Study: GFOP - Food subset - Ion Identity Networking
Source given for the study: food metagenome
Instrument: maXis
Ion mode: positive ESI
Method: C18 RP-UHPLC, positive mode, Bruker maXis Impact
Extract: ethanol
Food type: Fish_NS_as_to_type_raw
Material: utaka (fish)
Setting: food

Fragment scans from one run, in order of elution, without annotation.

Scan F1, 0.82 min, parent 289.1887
mz = np.array([70.0676, 84.0815, 110.0714, 124.0402, 128.1068, 129.1077, 130.0862, 147.1135, 158.0951, 170.1257, 183.1505, 184.1186, 185.1289, 213.1235, 230.1494, 241.1640])
height = np.array([147, 107, 58, 66, 117, 52, 75, 57, 53, 85, 74, 52, 999, 113, 85, 86])

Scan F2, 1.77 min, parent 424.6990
mz = np.array([103.0538, 115.0856, 120.0811, 121.0834, 127.0501, 140.0831, 141.0989, 158.0922, 169.0971, 173.0547, 175.1198, 191.1174, 219.1137, 231.0596, 255.1456, 256.1462, 272.1730, 288.0814, 326.1795, 343.2098, 344.2044, 359.1219])
height = np.array([49, 31, 999, 162, 37, 44, 43, 50, 28, 64, 102, 122, 33, 51, 264, 37, 73, 49, 52, 115, 49, 45])

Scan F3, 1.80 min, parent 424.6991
mz = np.array([103.0535, 120.0811, 121.0843, 127.0489, 140.0797, 145.0618, 158.0909, 173.0539, 175.1185, 191.1183, 203.0671, 212.1427, 216.0977, 231.0612, 255.1445, 256.1491, 272.1703, 288.0821, 326.1826, 343.2086, 344.2149, 359.1208])
height = np.array([45, 999, 84, 32, 57, 40, 49, 53, 92, 116, 30, 27, 27, 46, 265, 38, 58, 108, 31, 187, 33, 30])

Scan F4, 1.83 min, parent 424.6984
mz = np.array([70.0688, 103.0542, 115.0884, 120.0810, 121.0844, 145.0623, 158.0924, 173.0565, 175.1180, 191.1193, 212.1368, 219.1111, 230.1508, 231.0612, 244.0957, 255.1456, 256.1503, 272.1707, 288.0837, 326.1832, 343.2084, 359.1204])
height = np.array([41, 32, 34, 999, 91, 65, 52, 71, 85, 73, 38, 25, 27, 35, 38, 218, 32, 83, 92, 36, 182, 44])

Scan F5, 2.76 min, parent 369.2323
mz = np.array([70.0677, 96.0817, 128.1070, 129.1046, 143.1187, 170.1249, 183.1512, 184.1214, 185.1292, 186.1329, 213.1229, 214.1266, 219.1476, 229.1538, 230.1518, 241.1610, 289.6859, 290.1876, 303.6877, 341.2171])
height = np.array([107, 33, 79, 46, 34, 106, 33, 62, 999, 143, 309, 41, 36, 112, 98, 195, 173, 53, 43, 138])

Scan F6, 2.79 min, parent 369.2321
mz = np.array([70.0660, 84.0824, 96.0829, 126.0910, 128.1062, 129.1094, 170.1231, 183.1487, 184.1223, 185.1283, 186.1305, 213.1241, 214.1269, 229.1542, 230.1499, 241.1607, 254.1692, 289.6873, 290.1883, 303.6860, 341.2172, 342.2239])
height = np.array([98, 28, 35, 48, 22, 21, 92, 40, 40, 999, 112, 265, 31, 171, 106, 189, 23, 192, 64, 34, 181, 23])

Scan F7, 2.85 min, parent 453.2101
mz = np.array([101.0710, 120.0811, 121.0851, 127.0509, 140.0822, 158.0935, 173.0565, 175.1199, 177.1025, 178.1046, 205.0977, 212.1411, 230.1534, 231.0617, 244.0907, 255.1450, 256.1446, 272.1716, 288.0828, 326.1840, 343.2079, 359.1220])
height = np.array([38, 999, 139, 40, 57, 63, 63, 148, 867, 144, 155, 68, 55, 64, 52, 363, 48, 117, 147, 58, 265, 77])

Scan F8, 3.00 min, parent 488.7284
mz = np.array([120.0812, 121.0842, 129.0659, 140.0820, 158.0930, 173.0563, 175.1196, 177.1025, 191.1180, 205.0963, 244.0937, 255.1453, 256.1478, 272.1716, 276.1347, 288.0831, 326.1813, 343.2088, 344.2118, 359.1198, 458.2357, 459.2395])
height = np.array([999, 97, 54, 36, 38, 42, 103, 152, 56, 54, 31, 317, 52, 92, 88, 102, 40, 253, 51, 60, 133, 32])

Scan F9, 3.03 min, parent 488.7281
mz = np.array([120.0812, 121.0846, 129.0651, 140.0818, 158.0923, 173.0564, 175.1194, 177.1019, 191.1174, 205.0981, 244.0927, 255.1449, 256.1480, 272.1722, 276.1338, 288.0828, 326.1812, 343.2093, 344.2128, 359.1201, 458.2368, 459.2386])
height = np.array([999, 89, 48, 44, 46, 49, 104, 144, 47, 37, 35, 284, 44, 86, 60, 78, 34, 207, 50, 48, 117, 27])

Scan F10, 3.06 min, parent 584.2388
mz = np.array([104.0537, 106.0507, 120.0814, 155.0822, 173.0918, 177.0867, 183.0764, 201.0884, 206.0991, 249.1219, 251.1217, 252.1255, 253.1156, 270.1091, 277.1183, 279.1156, 280.1171, 288.1194, 306.1296, 348.1540, 408.1578, 409.1638])
height = np.array([123, 87, 220, 56, 100, 82, 84, 86, 213, 125, 999, 136, 57, 105, 231, 406, 71, 90, 60, 99, 201, 68])

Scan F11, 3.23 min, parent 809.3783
mz = np.array([129.1039, 189.0899, 199.0716, 227.0658, 231.0968, 240.1363, 244.1638, 245.1684, 259.0916, 318.1342, 328.1132, 329.1200, 346.1259, 372.2595, 415.1836, 457.1570, 458.1620, 475.1690, 476.1694, 604.2094, 759.3868, 809.3778])
height = np.array([293, 144, 148, 195, 218, 151, 352, 139, 247, 221, 746, 146, 496, 141, 166, 899, 216, 446, 136, 431, 163, 999])

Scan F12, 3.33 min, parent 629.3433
mz = np.array([105.0675, 141.1014, 169.0969, 171.0761, 188.1055, 199.0719, 200.1383, 216.0976, 228.1326, 256.1271, 313.1147, 330.1404, 331.1462, 339.1670, 346.2103, 398.2015, 415.2295, 426.1967, 443.2263, 447.2558, 485.2346, 534.2894])
height = np.array([204, 103, 126, 98, 127, 147, 304, 999, 225, 194, 167, 719, 150, 89, 129, 115, 137, 138, 329, 142, 206, 209])

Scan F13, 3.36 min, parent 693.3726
mz = np.array([129.0659, 198.0878, 200.1395, 215.1134, 216.0979, 218.1505, 228.1349, 243.1083, 326.1452, 330.1417, 339.1677, 346.2077, 441.1744, 443.2270, 447.2566, 458.1995, 485.2359, 526.2621, 534.2887, 554.2575, 571.2836, 684.3658])
height = np.array([342, 389, 423, 349, 999, 357, 364, 337, 322, 585, 354, 474, 618, 357, 368, 446, 377, 364, 521, 525, 636, 486])

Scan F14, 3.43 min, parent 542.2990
mz = np.array([70.0666, 86.0976, 129.1046, 187.1082, 188.1124, 197.1036, 200.1380, 214.1299, 297.1706, 300.1899, 325.1577, 327.6546, 336.1654, 342.1914, 343.2047, 384.2007, 392.7096, 401.2295, 428.2381, 429.2239, 446.2472, 529.2847])
height = np.array([35, 126, 36, 999, 104, 65, 45, 50, 35, 55, 51, 66, 67, 37, 34, 32, 42, 47, 34, 77, 64, 85])

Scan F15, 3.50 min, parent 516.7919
mz = np.array([86.0977, 129.1022, 142.1222, 145.0970, 147.1140, 157.1334, 167.0813, 169.0975, 173.0911, 185.0913, 185.1292, 187.1442, 197.1286, 203.1015, 215.1388, 268.1281, 268.1639, 278.1538, 286.1419, 286.1753, 379.1987, 466.2305])
height = np.array([858, 222, 437, 464, 384, 349, 228, 174, 420, 221, 370, 612, 999, 221, 405, 699, 416, 364, 502, 369, 312, 229])

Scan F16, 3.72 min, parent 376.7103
mz = np.array([84.0807, 86.0973, 110.0720, 120.0790, 133.0299, 136.0816, 138.0673, 157.1334, 162.1024, 164.0826, 166.0606, 181.1094, 182.1083, 207.1230, 209.1017, 219.0905, 235.1185, 236.1232, 304.1773, 305.1757, 306.1561, 322.1842])
height = np.array([31, 254, 341, 44, 33, 41, 93, 336, 103, 38, 252, 159, 44, 164, 177, 61, 999, 89, 50, 32, 189, 48])

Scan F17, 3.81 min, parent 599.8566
mz = np.array([120.0813, 129.1035, 143.1177, 171.1131, 175.1197, 185.0923, 255.1432, 272.1719, 280.1652, 298.1744, 432.7603, 441.2689, 441.7700, 442.2715, 468.2747, 485.2929, 514.8016, 515.3062, 515.8096, 567.3345, 584.3647, 599.8566])
height = np.array([505, 48, 331, 306, 52, 121, 49, 76, 54, 56, 69, 463, 262, 54, 55, 52, 224, 187, 52, 70, 92, 999])

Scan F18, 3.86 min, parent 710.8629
mz = np.array([120.0812, 129.1013, 150.0579, 157.0962, 167.0811, 185.0934, 189.0877, 207.1139, 235.1084, 248.1599, 251.1060, 268.1301, 279.1343, 286.1425, 326.1711, 338.1389, 399.1681, 435.1900, 436.1923, 506.2311, 517.2469, 573.3301])
height = np.array([185, 156, 198, 161, 166, 166, 130, 190, 102, 115, 328, 196, 115, 121, 105, 123, 111, 999, 288, 207, 100, 259])

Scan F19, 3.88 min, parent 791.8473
mz = np.array([120.0814, 129.1014, 131.0819, 159.0760, 166.0866, 186.1231, 203.0688, 216.0981, 217.0819, 244.0936, 245.0771, 260.0902, 277.1189, 331.1261, 375.1175, 400.1480, 410.1577, 418.1557, 709.3088, 709.8073, 712.8080, 791.8456])
height = np.array([187, 240, 999, 880, 331, 174, 155, 306, 271, 167, 503, 140, 376, 443, 198, 139, 156, 190, 280, 162, 141, 635])

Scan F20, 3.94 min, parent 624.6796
mz = np.array([393.9710, 455.9881, 475.9940, 477.9892, 540.0059, 558.0160, 622.0284, 623.0309])
height = np.array([21, 23, 24, 46, 114, 41, 999, 167])

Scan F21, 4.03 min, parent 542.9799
mz = np.array([86.0975, 112.0874, 115.0882, 120.0812, 121.0849, 127.0498, 129.0662, 129.1031, 175.1192, 177.1027, 185.0925, 205.0977, 212.1389, 237.1342, 255.1475, 272.1730, 276.1346, 288.0844, 308.1693, 468.2663, 485.2997, 508.3045])
height = np.array([47, 39, 35, 999, 76, 36, 60, 39, 39, 147, 57, 37, 44, 61, 91, 61, 47, 72, 57, 35, 45, 36])

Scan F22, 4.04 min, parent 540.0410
mz = np.array([70.0665, 115.0856, 120.0813, 121.0852, 129.0664, 129.1027, 157.0989, 175.1176, 177.1026, 185.0927, 205.0979, 212.1406, 237.1350, 254.1610, 255.1457, 272.1714, 276.1344, 288.0830, 308.1718, 441.2703, 485.2954, 508.3076])
height = np.array([56, 37, 999, 107, 57, 57, 41, 45, 124, 52, 53, 47, 73, 39, 74, 61, 39, 65, 66, 37, 42, 45])

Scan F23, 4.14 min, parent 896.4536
mz = np.array([215.1377, 223.1081, 224.1144, 251.1028, 380.1444, 381.1469, 398.1662, 475.2274, 493.2294, 571.2822, 588.3075, 649.8361, 650.3394, 650.8366, 684.3643, 689.3553, 690.3627, 706.3828, 706.8834, 802.4449, 803.4493, 896.4558])
height = np.array([60, 492, 77, 433, 999, 184, 158, 259, 164, 110, 82, 308, 124, 67, 85, 167, 70, 92, 106, 114, 95, 190])

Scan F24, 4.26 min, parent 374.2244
mz = np.array([72.0833, 84.0824, 86.0974, 103.0547, 120.0810, 121.0847, 129.0666, 129.1022, 130.0862, 147.1129, 191.1180, 200.1362, 219.1131, 228.1341, 260.1969, 276.1346])
height = np.array([37, 37, 52, 25, 999, 86, 26, 139, 139, 155, 89, 23, 99, 45, 118, 92])

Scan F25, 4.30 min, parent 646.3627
mz = np.array([120.0810, 121.0845, 129.1025, 130.0861, 147.1131, 191.1176, 228.1331, 242.1866, 246.1817, 261.1234, 262.1270, 276.1344, 316.1151, 332.1597, 389.1831, 446.2640, 479.7809, 488.2513, 515.2995, 561.2857, 588.8325, 646.3632])
height = np.array([999, 95, 270, 79, 180, 80, 70, 64, 181, 538, 85, 125, 79, 249, 351, 90, 86, 74, 104, 97, 67, 203])

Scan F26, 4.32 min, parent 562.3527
mz = np.array([86.0972, 129.1028, 142.1218, 147.1120, 183.1500, 187.1441, 188.1469, 211.1458, 215.1392, 226.1187, 226.1549, 227.1591, 244.1655, 245.1682, 323.2072, 339.2389, 340.1878, 355.1980, 436.2921, 453.2706, 469.2766, 470.2766])
height = np.array([156, 155, 52, 95, 167, 999, 136, 110, 344, 152, 208, 50, 379, 59, 153, 99, 173, 73, 152, 70, 208, 73])

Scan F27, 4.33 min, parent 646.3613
mz = np.array([84.0819, 120.0810, 121.0848, 129.1031, 130.0846, 147.1132, 191.1183, 246.1825, 261.1238, 276.1348, 332.1604, 333.1596, 389.1807, 446.2574, 479.7808, 515.8064, 557.2891, 561.2860, 584.3434, 588.8339, 644.0139, 646.3622])
height = np.array([88, 999, 167, 278, 72, 186, 89, 229, 546, 105, 274, 71, 348, 99, 115, 69, 91, 157, 85, 88, 77, 175])

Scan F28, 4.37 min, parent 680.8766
mz = np.array([120.0808, 129.1020, 130.1073, 201.1240, 218.1504, 219.1119, 219.1508, 228.1723, 261.1245, 262.1266, 276.1333, 316.1130, 317.2205, 332.1599, 333.1645, 389.1796, 390.1871, 444.2043, 488.2498, 515.2972, 543.2786, 680.8763])
height = np.array([994, 999, 81, 162, 337, 95, 96, 93, 576, 131, 185, 98, 107, 353, 99, 474, 130, 78, 204, 84, 109, 752])

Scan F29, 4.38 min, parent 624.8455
mz = np.array([393.9699, 455.9872, 475.9941, 477.9901, 540.0054, 558.0157, 622.0286, 623.0320])
height = np.array([21, 22, 22, 42, 112, 42, 999, 159])

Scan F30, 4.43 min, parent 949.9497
mz = np.array([175.1183, 288.2032, 316.1113, 328.1138, 346.1240, 347.1268, 417.1610, 418.1637, 451.2649, 452.2690, 528.1920, 546.2035, 547.2062, 564.3480, 677.2427, 678.2427, 748.2802, 749.2839, 803.4763, 804.4761, 860.4971, 861.4958])
height = np.array([117, 101, 89, 191, 527, 91, 838, 156, 337, 83, 84, 999, 305, 135, 363, 89, 300, 101, 243, 103, 586, 271])
